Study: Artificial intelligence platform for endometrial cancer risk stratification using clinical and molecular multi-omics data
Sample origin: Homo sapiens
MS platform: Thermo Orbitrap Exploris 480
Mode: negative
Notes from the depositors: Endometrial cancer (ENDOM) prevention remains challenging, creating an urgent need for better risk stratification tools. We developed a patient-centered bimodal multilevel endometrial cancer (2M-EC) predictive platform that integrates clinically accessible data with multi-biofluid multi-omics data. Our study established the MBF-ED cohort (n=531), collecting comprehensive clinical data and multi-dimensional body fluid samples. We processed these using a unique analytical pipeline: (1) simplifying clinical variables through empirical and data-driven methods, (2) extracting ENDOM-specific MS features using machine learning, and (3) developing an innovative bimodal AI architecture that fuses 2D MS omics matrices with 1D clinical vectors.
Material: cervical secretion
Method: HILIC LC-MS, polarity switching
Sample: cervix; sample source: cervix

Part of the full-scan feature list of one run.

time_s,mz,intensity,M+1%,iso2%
92,98.025,1.2e6,-,-
92,225.015,1.2e6,-,-
92,159.030,6.2e5,-,-
92,111.031,4.6e5,-,-
92,120.975,2.9e5,-,-
92,200.174,2.7e5,-,-
92,124.980,2.4e5,-,-
92,866.590,2.4e6,41,-
92,99.009,2.0e6,-,-
92,180.034,1.8e6,-,-
92,794.570,1.1e6,49,-
92,112.015,9.8e5,-,-
92,365.281,6.2e5,-,-
92,167.010,5.9e5,-,-
92,138.031,5.7e5,-,-
92,135.971,5.1e5,-,-
92,263.107,4.5e5,-,-
92,736.529,4.4e5,-,-
92,116.051,3.9e5,-,-
92,201.150,3.4e5,-,-
92,173.118,3.4e5,-,-
92,110.036,3.2e5,-,-
92,210.016,3.1e5,-,-
92,244.083,3.1e5,-,-
92,615.460,2.4e5,-,-
92,139.015,2.3e5,-,-
92,327.217,2.3e5,-,-
93,137.987,2.8e6,-,-
93,201.113,1.9e6,-,-
93,124.972,1.1e6,-,-
93,210.054,1.0e6,-,-
93,792.553,1.0e6,51,-
93,401.241,8.0e5,-,-
93,159.103,7.0e5,-,-
93,342.228,6.8e5,-,-
93,167.063,4.1e5,-,-
93,483.272,4.0e5,-,-
93,780.588,4.0e5,-,-
93,375.225,3.7e5,-,-
93,256.997,3.4e5,-,-
93,870.620,3.4e5,-,-
93,521.421,3.3e5,-,-
93,206.155,3.3e5,-,-
94,868.607,2.2e6,-,-
94,790.539,1.8e6,-,-
94,124.007,1.1e6,-,-
94,270.075,7.4e5,-,-
94,226.028,6.8e5,-,-
94,169.098,6.0e5,-,-
94,195.066,4.9e5,-,-
94,804.515,3.5e5,-,-
94,190.885,3.2e5,-,-
94,97.041,2.8e5,-,-
94,80.280,2.4e5,-,-
94,265.161,2.4e5,-,-
94,864.575,3.0e6,55,-
94,206.024,8.2e5,-,-
94,827.600,5.2e5,-,-
94,160.044,2.4e5,-,-
95,96.977,7.5e5,-,-
95,74.025,6.3e5,-,-
95,227.067,4.2e5,-,-
95,221.067,2.6e5,-,-
96,173.009,2.5e6,-,-
96,85.066,1.6e6,-,-
96,791.542,9.0e5,-,-
96,234.064,6.5e5,-,-
96,161.046,3.7e5,-,-
96,97.029,2.7e5,-,-
96,230.067,2.8e5,-,-
96,280.132,2.4e5,-,-
96,161.009,2.3e5,-,-
97,88.012,2.3e6,-,-
97,250.145,3.5e5,-,-
97,167.119,3.0e5,-,-
97,223.028,2.4e5,-,-
98,551.386,4.2e5,-,-
98,512.338,3.8e5,-,-
98,450.322,1.6e6,27,-
98,484.344,8.5e5,29,-
98,752.557,7.5e5,52,-
98,720.498,4.9e5,-,-
98,408.312,3.4e5,-,-
99,556.365,5.8e5,55,-
99,522.380,4.8e5,-,-
99,453.297,4.5e5,-,-
99,581.330,2.7e5,-,-
100,478.317,1.2e6,37,-
100,470.324,4.4e5,-,-
100,428.276,2.3e5,-,-
100,120.975,2.3e5,-,-
100,73.029,1.8e6,-,-
100,84.009,8.7e5,-,-
100,211.000,7.8e5,-,-
100,826.597,7.8e5,-,-
100,892.567,7.5e5,53,-
100,788.523,6.6e5,56,-
100,319.116,4.6e5,-,-
100,275.089,3.1e5,-,-
100,279.096,2.9e5,-,-
100,895.588,2.6e5,-,-
101,766.539,2.8e6,-,-
101,125.929,2.5e6,-,-
101,275.054,2.1e6,14,-
101,248.973,3.8e5,-,-
101,854.588,3.4e5,77,-
101,250.033,3.3e5,-,-
101,127.002,3.1e5,-,-
101,257.043,2.4e5,-,-
101,469.365,2.2e5,-,-
102,231.027,8.2e5,-,-
102,291.028,4.4e5,-,-
102,258.062,3.3e5,-,-
102,298.070,2.6e5,-,-
102,116.921,2.6e5,-,-
102,213.017,2.5e5,-,-
102,130.015,2.3e5,-,-
102,946.618,3.6e5,-,-
102,358.114,2.5e5,-,-
103,841.579,2.1e6,-,-
103,389.091,6.8e5,28,-
103,894.582,4.5e5,-,-
103,902.591,3.3e5,-,-
103,493.390,2.4e5,-,-
104,166.018,1.6e6,-,-
104,896.599,4.0e5,81,-
104,402.244,4.0e5,-,-
104,256.192,3.7e5,-,-
104,868.565,1.8e6,54,-
104,127.004,2.3e5,-,-
105,228.124,3.8e5,-,-
105,165.005,3.4e5,-,-
105,131.077,2.8e5,-,-
105,843.550,2.7e5,-,-
105,284.223,2.2e5,-,-
106,100.934,3.1e6,-,-
106,374.222,1.8e6,20,38
106,401.241,1.6e6,-,-
106,764.523,1.1e6,56,-
106,111.009,5.4e5,-,-
106,210.044,3.8e5,-,-
106,473.364,3.1e5,-,-
106,193.029,3.1e5,-,-
106,185.043,2.8e5,-,-
106,858.621,2.5e5,-,-
106,153.994,2.4e5,-,-
106,197.007,2.7e6,8,-
106,197.068,1.9e6,9,-
106,767.542,1.4e6,-,-
106,467.374,4.1e5,-,-
106,223.000,2.5e5,-,-
107,165.042,2.8e6,-,-
107,830.629,4.4e5,-,-
107,838.560,4.1e5,57,-
107,154.026,3.2e5,-,-
107,796.584,2.7e5,-,-
107,443.316,2.3e5,-,-
107,282.029,2.2e5,-,-
108,724.526,1.3e6,46,-
108,762.507,1.2e6,-,-
108,726.544,5.6e5,50,-
108,800.581,3.0e5,-,-
108,123.975,2.5e5,-,-
108,507.293,2.4e5,-,-
108,248.035,2.2e5,-,-
108,240.018,3.3e5,-,-
108,201.007,2.2e5,-,-
109,446.336,3.3e5,-,-
109,756.590,2.7e5,-,-
109,857.609,2.4e5,-,-
109,906.620,2.3e5,-,-
109,166.045,2.3e5,-,-
110,73.029,1.8e6,-,-
110,198.035,3.1e5,-,-
110,887.560,2.4e5,-,-
110,205.029,6.1e5,-,-
110,829.617,4.4e5,-,-
111,763.511,6.1e5,-,-
111,914.648,2.8e5,-,-
111,948.632,2.6e5,-,-
112,770.569,1.7e6,-,-
112,754.575,5.6e5,49,-
112,856.606,5.0e5,-,-
112,772.578,3.0e5,-,-
112,768.554,2.7e6,47,-
112,870.583,2.4e6,49,-
112,872.599,1.6e6,53,23
112,142.999,1.3e6,-,-
112,828.614,9.1e5,-,-
112,208.029,4.5e5,-,-
112,904.605,2.9e5,-,-
112,467.314,2.3e5,-,-
113,206.013,6.8e5,-,-
114,138.982,4.6e5,-,-
114,212.981,4.3e5,-,-
114,220.040,2.9e5,-,-
114,328.034,2.4e5,-,-
114,924.593,2.3e5,-,-
114,87.012,8.2e5,-,-
114,771.573,7.6e5,-,-
